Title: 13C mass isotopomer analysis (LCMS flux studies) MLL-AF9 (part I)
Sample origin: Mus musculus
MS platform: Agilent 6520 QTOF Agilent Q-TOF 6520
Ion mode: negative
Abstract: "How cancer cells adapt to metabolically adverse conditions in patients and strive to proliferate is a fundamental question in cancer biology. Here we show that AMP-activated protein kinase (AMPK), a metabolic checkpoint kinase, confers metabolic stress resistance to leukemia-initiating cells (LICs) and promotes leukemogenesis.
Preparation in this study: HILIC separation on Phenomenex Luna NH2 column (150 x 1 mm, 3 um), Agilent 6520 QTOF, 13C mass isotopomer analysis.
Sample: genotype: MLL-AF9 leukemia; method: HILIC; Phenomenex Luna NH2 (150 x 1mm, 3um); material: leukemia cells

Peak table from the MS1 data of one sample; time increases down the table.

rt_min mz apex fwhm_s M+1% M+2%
14.04 372.133 1.4e3 40 - -
14.05 144.868 6.1e3 75 - -
14.05 670.222 2.8e3 79 - -
14.05 501.264 2.1e3 53 - -
14.05 515.277 1.7e3 8 - -
14.07 331.917 2.8e3 41 - -
14.07 388.131 2.4e3 72 - -
14.07 569.271 2.2e3 9 - -
14.07 429.055 2.2e3 6 - -
14.07 130.889 1.3e3 24 - -
14.09 175.041 3.1e3 14 - -
14.09 128.896 2.0e3 35 - -
14.09 330.080 1.7e3 71 - -
14.09 423.096 1.7e3 41 - -
14.09 904.971 1.3e3 25 - -
14.10 329.921 2.4e3 57 - -
14.12 636.237 3.2e3 84 - -
14.12 444.234 1.4e3 34 - -
14.14 327.033 2.9e3 9 - -
14.14 847.642 1.4e3 36 - -
14.15 347.092 2.0e3 28 - -
14.15 270.939 2.0e3 37 - -
14.15 503.270 1.8e3 89 - -
14.17 399.052 2.0e3 49 - -
14.17 513.293 1.8e3 23 - -
14.19 621.329 1.8e3 13 39 -
14.19 390.130 1.5e3 77 - -
14.19 288.066 1.5e3 60 - -
14.20 331.104 3.0e3 30 - -
14.20 271.155 2.5e3 22 - -
14.20 518.978 2.5e3 7 - -
14.20 329.092 2.0e3 45 - -
14.20 465.140 1.7e3 16 - -
14.22 131.081 2.1e3 15 - -
14.22 311.095 2.1e3 10 - -
14.22 389.121 1.6e3 25 - -
14.22 444.239 1.2e3 10 - -
14.24 271.103 5.0e3 9 - -
14.24 486.249 1.6e3 85 - -
14.24 1040.540 1.4e3 6 57 -
14.25 628.118 1.9e3 7 - -
14.27 171.076 4.8e3 15 - -
14.27 595.316 1.8e3 13 45 -
14.29 239.032 5.8e3 5 - -
14.29 78.959 5.0e3 16 - -
14.29 122.984 2.6e3 16 - -
14.29 584.166 2.0e3 7 - -
14.29 119.033 1.8e3 56 - -
14.29 1041.286 1.4e3 8 - -
14.30 171.007 3.6e3 8 - -
14.30 246.020 2.7e3 9 - -
14.30 470.256 2.1e3 12 - -
14.30 1126.597 1.3e3 6 62 -
14.32 401.094 2.4e3 10 - -
14.32 182.057 1.5e3 21 - -
14.34 296.013 1.6e3 20 - -
14.34 277.940 1.3e3 16 - -
14.34 248.043 1.3e3 25 - -
14.35 274.053 2.7e3 37 - -
14.37 487.279 2.9e3 84 - -
14.37 700.349 1.3e3 11 - -
14.39 644.314 5.5e3 7 76 -
14.39 327.033 2.4e3 13 - -
14.39 371.244 2.2e3 8 - -
14.39 465.149 1.8e3 12 - -
14.39 195.811 1.6e3 8 - -
14.39 780.410 1.5e3 7 54 -
14.39 329.929 1.3e3 10 - -
14.40 630.300 2.6e3 8 73 -
14.40 435.251 2.3e3 8 - -
14.40 470.271 2.1e3 6 - -
14.40 219.040 1.8e3 15 - -
14.40 210.929 1.6e3 9 - -
14.40 444.235 1.3e3 11 - -
14.42 529.286 1.5e3 19 - -
14.42 515.277 1.5e3 13 - -
14.44 469.287 4.7e3 7 - -
14.44 343.210 3.3e3 6 - -
14.44 996.456 1.4e3 5 - -
14.45 431.226 5.4e3 7 - -
14.45 727.279 4.7e3 9 47 -
14.45 685.351 2.9e3 7 51 -
14.45 930.410 2.3e3 7 56 -
14.45 320.090 2.2e3 7 - -
14.45 715.338 2.0e3 8 - -
14.45 544.293 1.5e3 6 - -
14.45 471.282 1.5e3 12 - -
14.47 776.381 3.9e3 7 39 -
14.47 623.252 3.1e3 8 - -
14.47 631.319 2.3e3 8 - -
14.47 545.269 1.8e3 9 - -
14.47 514.285 1.6e3 9 - -
14.47 819.344 1.5e3 8 - -
14.47 690.321 1.3e3 8 - -
14.49 919.417 4.7e3 7 55 -
14.49 437.265 4.5e3 10 28 27
14.49 859.371 4.2e3 8 43 -
14.49 505.264 3.3e3 8 - -
14.49 689.315 2.8e3 7 72 -
14.49 417.207 1.7e3 8 - -
